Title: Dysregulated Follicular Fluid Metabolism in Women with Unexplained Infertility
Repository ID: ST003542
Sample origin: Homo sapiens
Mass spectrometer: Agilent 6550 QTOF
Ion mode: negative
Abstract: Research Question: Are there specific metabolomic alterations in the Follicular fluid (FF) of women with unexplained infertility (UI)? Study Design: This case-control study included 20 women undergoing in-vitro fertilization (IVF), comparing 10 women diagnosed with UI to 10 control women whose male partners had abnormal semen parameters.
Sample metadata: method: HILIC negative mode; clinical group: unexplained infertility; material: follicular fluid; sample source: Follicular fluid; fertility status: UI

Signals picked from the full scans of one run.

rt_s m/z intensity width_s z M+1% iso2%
1105 341.826 4.3e2 36 - - -
1106 182.879 3.6e2 12 - - -
1108 156.956 8.7e2 59 - - -
1108 313.880 4.9e2 14 - - -
1108 122.894 4.0e2 43 - - -
1108 284.944 4.0e2 44 - - -
1110 204.958 5.1e2 23 - - -
1110 112.905 4.0e2 36 - - -
1112 154.959 1.1e3 14 - - -
1112 262.783 1.1e3 81 - - -
1112 206.822 4.3e2 12 - - -
1112 218.989 3.8e2 11 - - -
1113 158.952 8.5e2 36 - - -
1113 266.804 5.5e2 12 - - -
1113 297.823 3.4e2 23 - - -
1113 132.992 3.2e2 8 - - -
1115 234.931 9.5e2 27 - - -
1115 283.263 6.4e2 76 - - -
1115 270.797 6.2e2 48 - - -
1115 266.778 4.8e2 13 - - -
1115 171.020 4.6e2 15 - - -
1115 192.990 3.9e2 12 - - -
1115 326.760 2.9e2 11 - - -
1116 122.025 5.1e2 9 - - -
1116 131.889 5.0e2 84 - - -
1116 301.886 4.6e2 32 - - -
1116 214.922 4.5e2 18 - - -
1116 210.842 4.2e2 12 - - -
1116 182.988 3.6e2 31 - - -
1117 256.770 9.3e2 30 - - -
1117 202.829 7.4e2 65 - - -
1117 278.943 2.9e2 13 - - -
1118 136.892 5.2e2 36 - - -
1118 224.839 3.7e2 16 - - -
1118 216.808 3.3e2 16 - - -
1120 111.007 5.9e2 16 - - -
1120 150.982 5.7e2 50 - - -
1120 208.910 3.5e2 12 - - -
1122 200.921 9.1e2 33 - - -
1122 138.920 9.0e2 49 - - -
1122 260.784 7.5e2 9 - - -
1122 151.919 4.7e2 27 - - -
1122 146.025 4.3e2 34 - - -
1122 218.806 3.4e2 22 - - -
1124 152.882 5.3e2 16 - - -
1124 270.909 4.3e2 20 - - -
1126 208.934 5.9e2 41 - - -
1126 152.859 4.1e2 18 - - -
1126 181.839 3.2e2 27 - - -
1128 150.887 8.8e2 62 - - -
1128 203.796 8.4e2 11 - - -
1129 254.939 6.9e2 44 - - -
1129 296.909 6.4e2 35 - - -
1129 129.892 6.2e2 50 - - -
1129 266.800 5.3e2 27 - - -
1129 346.891 3.5e2 17 - - -
1132 263.850 1.0e3 51 - - -
1132 262.856 6.2e2 12 - - -
1132 341.830 5.8e2 26 - - -
1132 258.769 5.8e2 20 - - -
1132 260.928 5.1e2 15 - - -
1132 177.040 3.7e2 15 - - -
1134 265.849 1.1e3 47 - - -
1134 220.985 6.0e2 35 - - -
1134 120.937 5.6e2 48 - - -
1136 204.825 9.0e2 55 - - -
1136 152.978 7.7e2 101 - - -
1136 116.995 3.2e2 24 - - -
1137 268.800 8.6e2 50 - - -
1137 156.953 6.9e2 47 - - -
1137 134.987 3.8e2 19 - - -
1139 254.770 5.5e2 71 - - -
1139 152.884 5.4e2 10 - - -
1139 248.922 3.9e2 10 - - -
1140 246.926 7.8e2 85 - - -
1140 258.765 7.3e2 29 - - -
1140 204.957 7.0e2 19 - - -
1140 146.936 3.9e2 12 - - -
1141 154.956 9.9e2 15 - - -
1141 218.931 4.2e2 38 - - -
1141 146.961 3.5e2 12 - - -
1146 314.879 9.8e2 63 - - -
1146 148.948 8.0e2 56 - - -
1146 311.883 4.4e2 55 - - -
1147 118.027 6.5e2 30 - - -
1148 202.803 7.3e2 10 - - -
1148 317.829 6.5e2 26 - - -
1148 123.010 4.0e2 13 - - -
1149 145.930 9.8e2 50 - - -
1150 229.871 9.1e2 14 - - -
1150 185.876 6.6e2 19 - - -
1150 217.865 6.5e2 5 - - -
1150 258.815 5.0e2 7 - - -
1150 137.023 4.3e2 22 - - -
1150 201.102 3.7e2 11 - - -
1151 207.930 1.0e3 23 - - -
1152 140.916 6.2e2 43 - - -
1152 643.115 5.8e2 52 - - -
1152 231.873 5.4e2 10 - - -
1153 202.798 6.6e2 11 - - -
1153 154.974 6.3e2 18 - - -
1153 112.906 4.1e2 17 - - -
1153 154.992 3.2e2 17 - - -
1154 112.985 1.0e3 90 - - -
1154 170.892 5.3e2 13 - - -
1154 189.870 3.7e2 8 - - -
1156 317.098 5.9e2 33 - - -
1157 315.833 8.3e2 100 - - -
1157 170.942 4.9e2 7 - - -
1157 204.958 3.1e2 6 - - -
1158 279.856 7.3e2 42 - - -
1158 165.841 5.5e2 18 - - -
1158 267.847 5.3e2 60 - - -
1158 126.881 4.5e2 14 - - -
1158 256.768 4.4e2 11 - - -
1159 124.890 1.0e3 169 - - -
1159 119.915 5.1e2 53 - - -
1159 188.860 4.4e2 15 - - -
1159 299.953 4.1e2 8 - - -
1159 168.916 3.8e2 8 - - -
1160 196.943 8.3e2 34 - - -
1160 132.029 8.0e2 14 - - -
1160 222.811 7.3e2 52 - - -
1160 151.921 4.9e2 9 - - -
1160 200.921 4.5e2 15 - - -
1161 210.947 7.1e2 12 - - -
1162 102.955 4.6e2 9 - - -
1162 261.847 4.4e2 14 - - -
1164 206.973 7.3e2 20 - - -
1164 281.853 4.5e2 22 - - -
1164 256.823 3.2e2 9 - - -
1165 187.873 9.2e2 38 - - -
1165 225.897 5.7e2 44 - - -
1165 152.975 4.6e2 11 - - -
1166 154.973 7.3e2 10 - - -
1166 143.865 7.2e2 62 - - -
1166 170.893 5.3e2 27 - - -
1166 263.849 3.6e2 11 - - -
1168 265.848 9.3e2 12 - - -
1168 229.872 7.7e2 10 - - -
1168 201.103 4.0e2 13 - - -
1168 151.920 3.7e2 12 - - -
1169 158.953 4.1e2 21 - - -
1170 306.071 5.7e2 11 - - -
1170 146.962 3.9e2 11 - - -
1171 143.886 7.9e2 69 - - -
1171 283.262 5.3e2 15 - - -
1171 200.920 4.7e2 30 - - -
1171 610.058 3.7e2 9 - - -
1172 217.849 8.1e2 27 - - -
1172 155.872 6.7e2 47 - - -
1172 116.049 6.1e2 65 - - -
1172 165.837 5.1e2 23 - - -
1172 150.981 4.0e2 8 - - -
1173 186.869 5.8e2 15 - - -
1173 215.056 3.7e2 9 - - -
1173 258.820 3.4e2 6 - - -
1174 354.995 5.1e2 21 - - -
1174 176.044 4.0e2 23 - - -
1174 274.976 3.8e2 9 - - -
1175 181.897 9.2e2 70 - - -
1176 207.928 6.5e2 10 - - -
1176 185.879 5.7e2 24 - - -
1177 229.874 7.5e2 11 - - -
1177 263.843 4.4e2 8 - - -
1177 306.937 4.3e2 15 - - -
1177 261.847 4.1e2 24 - - -
1179 116.036 7.3e2 74 - - -
1179 184.946 5.2e2 14 - - -
1179 208.934 3.5e2 12 - - -
1180 135.901 9.1e2 75 - - -
1180 264.992 4.1e2 9 - - -
1180 314.880 4.0e2 17 - - -
1180 249.038 3.3e2 6 - - -
1181 181.838 6.7e2 44 - - -
1181 228.850 5.7e2 77 - - -
1181 305.048 5.2e2 29 - - -
1181 312.883 4.4e2 48 - - -
1182 138.919 8.3e2 97 - - -
1182 265.845 7.1e2 9 - - -
1182 120.937 6.6e2 20 - - -
1182 281.854 3.0e2 9 - - -
1183 132.885 6.4e2 25 - - -
1183 230.849 4.7e2 37 - - -
1184 246.092 1.0e3 9 - - -
1185 183.912 7.0e2 60 - - -
1185 156.926 6.1e2 23 - - -
1185 134.894 4.2e2 23 - - -
1186 306.075 7.2e2 59 - - -
1186 171.019 4.7e2 54 - - -
1186 150.887 4.6e2 27 - - -
1186 126.878 2.7e2 15 - - -
1188 123.009 5.9e2 6 - - -
1188 312.880 4.5e2 14 - - -
1189 218.812 7.4e2 9 - - -
1189 206.869 5.8e2 69 - - -
1191 317.098 6.3e2 14 - - -
1191 187.875 4.8e2 8 - - -
1191 146.939 4.1e2 6 - - -
1192 141.888 9.4e2 8 - - -
